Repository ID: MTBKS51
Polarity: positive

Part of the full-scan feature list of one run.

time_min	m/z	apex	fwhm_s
17.21	764.499	6.3e2	7
17.21	750.489	3.6e2	5
17.21	526.411	2.1e2	72
17.22	763.482	5.8e2	6
17.22	663.430	3.6e2	6
17.22	440.347	2.8e2	45
17.22	694.467	2.6e2	5
17.22	708.482	2.5e2	7
17.22	468.396	1.9e2	3
17.22	664.431	1.7e2	4
17.23	556.427	1.6e2	8
17.23	592.549	2.6e2	36
17.23	604.549	2.6e2	136
17.24	574.501	1.9e2	55
17.24	506.444	1.8e2	9
17.26	454.372	2.4e2	5
17.26	573.452	1.7e2	6
17.27	542.421	1.7e2	9
17.28	600.495	1.8e2	7
17.28	646.584	1.8e2	3
17.29	594.563	2.7e2	46
17.29	630.564	1.7e2	15
17.29	552.521	2.4e2	5
17.29	698.188	2.1e2	8
17.29	648.604	1.8e2	24
17.30	684.173	6.4e2	8
17.30	685.174	4.6e2	8
17.32	496.450	1.8e2	3
17.32	588.512	1.8e2	5
17.32	357.250	1.7e2	23
17.33	700.577	1.8e2	4
17.33	551.496	1.7e2	4
17.33	537.481	1.7e2	4
17.34	622.587	2.1e2	5
17.34	468.393	1.9e2	4
17.34	608.576	2.5e2	43
17.35	702.521	1.9e2	16
17.36	662.609	1.6e2	7
17.37	630.552	1.8e2	7
17.37	540.514	1.7e2	5
